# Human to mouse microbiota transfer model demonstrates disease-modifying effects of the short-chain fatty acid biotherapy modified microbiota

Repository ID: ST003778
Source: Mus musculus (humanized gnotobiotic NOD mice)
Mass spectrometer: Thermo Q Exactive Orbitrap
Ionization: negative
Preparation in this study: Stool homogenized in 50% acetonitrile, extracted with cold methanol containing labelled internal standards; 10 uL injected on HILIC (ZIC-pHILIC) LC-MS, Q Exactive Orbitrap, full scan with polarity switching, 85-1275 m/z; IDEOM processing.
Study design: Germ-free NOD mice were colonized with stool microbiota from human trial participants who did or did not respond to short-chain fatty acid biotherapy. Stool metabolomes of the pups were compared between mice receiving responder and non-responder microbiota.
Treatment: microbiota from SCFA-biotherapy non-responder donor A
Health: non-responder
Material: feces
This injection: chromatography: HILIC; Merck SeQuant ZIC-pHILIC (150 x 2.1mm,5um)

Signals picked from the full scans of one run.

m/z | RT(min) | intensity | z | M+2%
285.2429 | 3.40 | 3.9e6 | - | -
270.2513 | 3.40 | 3.5e6 | - | -
327.2129 | 3.40 | 3.3e6 | - | -
256.2359 | 3.42 | 6.4e7 | 1 | -
284.2675 | 3.42 | 1.2e7 | - | -
497.2919 | 3.42 | 4.4e6 | - | -
453.2619 | 3.42 | 3.9e6 | - | -
211.1336 | 3.43 | 5.4e6 | - | -
343.2274 | 3.43 | 4.4e6 | - | -
279.2644 | 3.45 | 1.3e7 | - | -
306.2514 | 3.45 | 1.3e7 | - | -
302.2199 | 3.45 | 7.8e6 | - | -
281.2803 | 3.45 | 7.6e6 | - | -
535.4715 | 3.45 | 5.0e6 | - | -
295.2636 | 3.45 | 4.6e6 | - | -
322.1163 | 3.45 | 4.5e6 | - | -
633.5076 | 3.45 | 4.2e6 | - | -
294.2156 | 3.45 | 3.9e6 | - | -
255.2325 | 3.46 | 3.7e8 | - | -
277.2168 | 3.46 | 2.3e8 | 1 | -
253.2169 | 3.46 | 9.5e7 | 1 | -
559.4715 | 3.46 | 9.9e6 | - | -
279.1819 | 3.46 | 9.6e6 | - | -
483.2718 | 3.46 | 6.1e6 | - | -
281.1974 | 3.46 | 5.4e6 | - | -
486.2594 | 3.46 | 4.3e6 | - | -
467.2758 | 3.46 | 3.6e6 | - | -
267.2326 | 3.48 | 2.0e7 | 1 | -
311.2949 | 3.48 | 4.2e6 | - | -
295.2274 | 3.49 | 4.1e7 | 1 | -
269.2484 | 3.49 | 1.4e7 | - | -
279.2825 | 3.49 | 8.0e6 | - | -
279.2741 | 3.49 | 6.4e6 | - | -
279.1747 | 3.49 | 5.5e6 | - | -
281.2987 | 3.49 | 4.8e6 | - | -
315.1272 | 3.49 | 3.6e6 | - | -
241.2168 | 3.51 | 2.7e8 | 1 | -
300.2619 | 3.51 | 9.6e6 | - | -
283.2511 | 3.53 | 7.2e6 | - | -
281.2154 | 3.53 | 6.7e6 | - | -
563.5010 | 3.53 | 5.1e6 | - | -
635.5221 | 3.53 | 4.1e6 | - | -
213.1856 | 3.54 | 6.8e6 | - | -
187.0971 | 3.54 | 5.2e6 | - | -
239.2013 | 3.54 | 4.7e6 | - | -
297.2429 | 3.56 | 1.0e8 | - | -
227.2012 | 3.56 | 5.3e7 | 1 | -
299.2588 | 3.56 | 4.7e7 | - | -
293.2117 | 3.56 | 1.8e7 | - | -
279.2070 | 3.56 | 1.2e7 | - | -
251.2013 | 3.56 | 4.4e6 | - | -
281.2069 | 3.56 | 4.2e6 | - | -
293.1757 | 3.56 | 3.6e6 | - | -
479.2824 | 3.56 | 3.3e6 | - | -
851.4762 | 3.56 | 3.2e6 | - | -
469.2562 | 3.57 | 6.7e6 | - | -
579.2616 | 3.57 | 3.8e6 | - | -
289.1276 | 3.60 | 2.6e7 | 2 | -
298.2463 | 3.60 | 2.0e7 | - | -
271.2275 | 3.60 | 1.2e7 | 1 | -
199.1699 | 3.60 | 9.5e6 | - | -
254.1249 | 3.60 | 3.8e6 | - | -
311.2222 | 3.62 | 1.5e7 | 1 | -
226.1117 | 3.62 | 6.5e6 | - | -
353.2689 | 3.62 | 4.5e6 | - | -
489.2789 | 3.62 | 3.2e6 | - | -
269.2117 | 3.62 | 3.0e6 | - | -
309.2066 | 3.63 | 5.2e6 | - | -
486.2239 | 3.63 | 3.5e6 | - | -
349.2152 | 3.63 | 3.2e6 | - | -
507.2738 | 3.63 | 3.0e6 | - | -
283.1907 | 3.65 | 3.3e6 | - | -
313.2380 | 3.66 | 8.0e7 | 1 | -
488.2749 | 3.66 | 7.8e6 | - | -
261.1780 | 3.66 | 3.4e6 | - | -
255.1327 | 3.69 | 9.0e6 | - | -
484.3137 | 3.69 | 6.6e6 | - | -
320.2278 | 3.69 | 6.6e6 | - | -
279.2581 | 3.69 | 5.1e6 | - | -
583.2762 | 3.69 | 4.4e6 | - | -
269.1756 | 3.69 | 3.2e6 | - | -
281.1301 | 3.71 | 5.9e7 | 2 | -
563.2665 | 3.71 | 5.1e6 | - | -
315.2542 | 3.72 | 1.4e7 | 1 | -
342.1769 | 3.72 | 4.0e6 | - | -
685.3597 | 3.74 | 3.7e6 | - | -
472.3504 | 3.74 | 3.4e6 | - | -
171.1388 | 3.75 | 3.8e6 | - | -
531.2967 | 3.77 | 4.1e6 | - | -
247.1622 | 3.77 | 3.9e6 | - | -
483.3102 | 3.78 | 1.8e7 | - | -
322.2432 | 3.80 | 5.1e6 | 2 | -
324.2171 | 3.80 | 3.7e6 | - | -
359.1889 | 3.81 | 6.2e6 | - | -
323.1237 | 3.81 | 3.8e6 | - | -
255.1599 | 3.81 | 3.3e6 | - | -
305.1754 | 3.81 | 3.1e6 | - | -
485.3262 | 3.83 | 1.9e7 | - | -
471.3467 | 3.83 | 7.2e6 | - | -
482.2515 | 3.83 | 5.3e6 | - | -
